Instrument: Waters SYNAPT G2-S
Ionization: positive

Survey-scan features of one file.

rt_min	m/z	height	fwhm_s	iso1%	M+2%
14.77	817.4078	5.5e3	33	-	-
14.77	832.4194	3.8e3	47	-	-
14.77	819.8635	3.7e3	51	-	-
14.77	801.3981	3.6e3	33	-	-
14.77	849.6111	3.2e3	21	-	-
14.77	769.0509	2.9e3	38	-	-
14.77	771.3316	2.6e3	51	-	-
14.83	828.9722	8.2e3	30	151	-
14.83	759.6365	7.7e3	26	188	-
14.83	701.6625	6.9e3	16	-	-
14.83	701.3551	6.4e3	21	-	-
14.83	749.7934	6.1e3	25	-	-
14.83	758.2986	5.8e3	21	-	-
14.83	814.6783	5.7e3	51	-	-
14.83	764.7972	5.7e3	21	-	-
14.83	827.4136	5.7e3	33	-	-
14.83	816.4143	5.4e3	33	-	-
14.83	815.9571	5.3e3	38	-	-
14.83	764.9528	5.0e3	51	-	-
14.83	817.5978	4.8e3	47	-	-
14.83	816.2330	4.8e3	30	-	-
14.83	764.5123	4.3e3	16	-	-
14.83	818.0530	4.3e3	38	-	-
14.83	749.5395	4.2e3	16	110	-
14.83	849.7667	4.0e3	21	-	-
14.83	763.2162	4.0e3	50	-	-
14.83	816.3138	3.7e3	26	-	-
14.83	748.2119	3.6e3	21	-	-
14.83	748.1243	3.4e3	25	-	-
14.83	686.5740	3.3e3	25	-	-
14.83	128.0704	3.2e3	25	-	-
14.83	484.1141	3.1e3	38	-	-
14.83	826.9771	3.0e3	42	-	-
14.83	814.8083	3.0e3	38	-	-
14.83	846.8691	2.8e3	21	-	-
14.83	635.1370	2.7e3	33	-	-
14.83	803.3922	2.6e3	38	-	-
14.90	689.2738	6.7e3	16	-	-
14.90	759.7147	6.7e3	26	186	-
14.90	813.7811	6.5e3	25	-	-
14.90	816.0603	5.7e3	21	-	-
14.90	701.4293	5.3e3	30	-	-
14.90	814.4604	5.1e3	21	-	-
14.90	686.3684	4.7e3	21	-	-
14.90	749.7079	4.3e3	21	107	-
14.90	817.9584	4.2e3	51	-	-
14.90	829.4139	3.9e3	33	-	-
14.90	761.8883	3.8e3	26	-	-
14.90	763.0434	3.7e3	25	-	-
14.90	849.5805	3.4e3	26	-	-
14.90	748.0466	3.1e3	21	-	-
14.98	817.5087	3.9e3	30	-	-
15.04	816.4017	2.6e3	25	-	-
15.12	829.0926	7.9e3	22	126	-
15.12	508.7572	6.2e3	33	61	-
15.12	360.1843	5.6e3	30	-	-
15.12	839.2911	2.7e3	25	-	-
15.12	788.4070	2.5e3	30	-	-
15.19	710.2181	7.6e3	16	-	-
15.19	710.0748	7.2e3	12	-	-
15.19	543.1304	7.0e3	33	-	-
15.19	710.3599	4.1e3	16	-	-
15.19	828.4341	3.8e3	42	-	-
15.19	451.7359	3.6e3	24	-	-
15.19	709.6411	2.6e3	24	-	-
15.27	619.2531	6.6e3	25	-	-
15.27	709.7873	6.4e3	16	-	-
15.27	205.1545	4.2e3	42	-	-
15.27	738.4235	3.2e3	30	77	-
15.27	130.0863	2.0e3	24	-	-
15.27	133.0974	1.8e3	29	-	-
15.27	363.1152	1.8e3	16	-	-
15.27	261.1446	1.7e3	29	-	-
15.33	347.1207	7.0e3	26	-	-
15.33	385.7239	2.2e3	21	-	-
15.33	308.2170	1.9e3	29	-	-
15.33	193.1306	1.8e3	29	-	-
15.33	330.1661	1.7e3	21	-	-
15.33	331.1462	1.5e3	17	-	-
15.39	162.1126	3.9e3	87	-	-
15.39	648.2694	2.2e3	24	-	-
15.39	380.0937	1.9e3	21	-	-
15.39	307.0429	1.3e3	33	-	-
15.39	250.0928	9.5e2	25	-	-
15.39	665.1505	9.3e2	21	-	-
15.39	194.1168	8.8e2	29	-	-
15.47	381.0783	1.9e3	21	-	-
15.47	442.7525	1.7e3	21	-	-
15.47	837.2188	1.3e3	29	-	-
15.47	649.1802	9.2e2	21	-	-
15.47	169.0976	6.7e2	29	-	-
15.53	228.1709	2.1e3	34	-	-
15.53	510.7994	1.6e3	25	-	-
15.53	209.1668	1.2e3	21	-	-
15.53	785.6064	9.7e2	17	-	-
15.53	290.1600	7.5e2	17	-	-
15.61	118.0865	4.7e3	41	-	-
15.61	416.0358	3.0e3	210	-	-
15.61	802.6339	1.9e3	25	-	-
15.61	505.1024	1.8e3	90	-	-
15.61	375.2225	1.7e3	29	-	-
15.61	117.1026	1.1e3	29	-	-
15.61	187.1076	9.3e2	37	-	-
15.61	229.1540	8.6e2	42	-	-
15.67	801.6322	4.7e3	20	58	-
15.67	284.1365	4.7e3	41	-	-
15.67	813.6345	4.1e3	24	37	-
15.67	787.6150	3.2e3	24	49	-
15.67	775.6178	2.8e3	25	46	-
15.67	839.6558	2.5e3	36	31	-
15.67	814.6332	2.0e3	25	-	-
15.67	761.6049	1.9e3	29	-	-
15.67	828.6462	1.8e3	32	-	-
15.67	268.1641	1.5e3	49	-	-
15.67	792.7068	1.2e3	25	48	-
15.67	799.6171	1.1e3	25	-	-
15.67	788.6049	1.1e3	58	-	-
15.67	357.0121	9.6e2	83	-	-
15.67	818.7201	8.2e2	20	-	-
15.67	839.6267	7.9e2	33	-	-
15.75	827.6502	5.2e3	25	51	-
15.75	430.0877	5.2e3	107	-	-
15.75	818.6613	3.7e3	12	68	-
15.75	768.7050	2.7e3	24	49	-
15.75	806.7213	2.0e3	17	69	-
15.75	371.0641	1.7e3	210	-	-
15.75	192.9809	1.6e3	29	-	-
15.75	780.7042	1.4e3	29	63	-
15.75	846.7461	1.2e3	41	-	-
15.75	599.5045	1.1e3	46	-	-
15.75	754.6887	1.1e3	16	-	-
15.75	222.0854	9.9e2	206	-	-
15.75	837.6061	7.6e2	78	-	-
15.75	194.8862	6.2e2	41	-	-
15.75	382.2545	5.5e2	53	-	-
15.75	787.6737	5.1e2	25	-	-
15.81	789.6343	4.8e3	24	73	27
15.81	820.7360	4.3e3	24	48	-
15.81	808.7362	4.1e3	25	64	-
15.81	794.7198	3.6e3	24	55	-
15.81	417.0336	2.2e3	152	33	-
15.81	400.9839	2.0e3	78	44	39
15.81	489.0533	1.9e3	74	40	52
15.81	839.6445	1.7e3	37	59	-
15.81	509.4552	1.7e3	24	-	-
15.81	265.0188	1.5e3	32	-	-
15.81	846.7564	1.5e3	29	-	-
15.81	806.7146	1.2e3	29	-	-
15.81	297.0453	1.1e3	201	-	-
15.81	445.0818	1.0e3	149	-	-
15.81	535.4706	9.7e2	37	-	-
15.81	475.0020	8.5e2	78	-	-
15.81	495.4394	7.9e2	37	-	-
15.81	210.9906	5.1e2	58	-	-
15.81	832.7440	5.0e2	41	-	-
15.87	803.6480	7.9e3	29	47	27
15.87	415.0353	7.1e3	173	-	-
15.87	796.7350	6.3e3	29	53	13
15.87	266.9986	5.1e3	91	26	20
15.87	326.9655	3.7e3	86	31	23
15.87	834.7508	3.5e3	29	-	-
15.87	782.7200	3.3e3	29	53	-
15.87	549.4854	2.7e3	34	38	-
15.87	209.0106	2.2e3	70	-	-
15.87	223.0638	2.1e3	70	-	-
15.87	324.9857	1.7e3	71	-	-
15.87	847.7468	1.3e3	29	-	-
15.87	601.5202	1.2e3	46	-	-
15.87	523.4616	1.2e3	20	-	-
15.87	191.0008	1.0e3	66	-	-
15.87	801.6931	1.0e3	37	-	-
15.87	640.5856	7.7e2	304	-	-
15.87	813.6917	7.7e2	24	-	-
15.87	325.9859	7.6e2	54	-	-
15.95	822.7504	6.6e3	29	59	-
15.95	848.7654	6.4e3	20	50	-
15.95	810.7498	5.7e3	41	63	19
15.95	207.0324	5.3e3	120	20	15
15.95	836.7659	5.1e3	24	58	-
15.95	503.1053	5.1e3	164	50	-
15.95	537.4856	4.1e3	29	31	-
15.95	221.0844	3.9e3	238	-	-
15.95	431.0851	3.4e3	86	-	-
15.95	268.9777	2.4e3	75	-	-
15.95	613.1653	1.8e3	37	-	-
15.95	575.5015	1.7e3	29	-	-
15.95	521.4552	1.0e3	41	-	-
15.95	801.6795	9.9e2	32	-	-
15.95	445.1184	9.5e2	73	-	-
15.95	577.1242	9.0e2	177	-	-
15.95	841.7221	8.7e2	29	-	-
15.95	291.9933	8.5e2	83	-	-
15.95	815.7121	7.6e2	22	-	-
15.95	192.8878	6.8e2	41	-	-
15.95	506.1037	6.0e2	37	-	-
15.95	211.9121	5.6e2	73	-	-
16.01	577.5167	3.8e3	32	39	-
16.01	603.5319	2.9e3	32	37	-
16.01	523.4716	2.4e3	41	49	-
16.01	552.5032	2.1e3	36	-	-
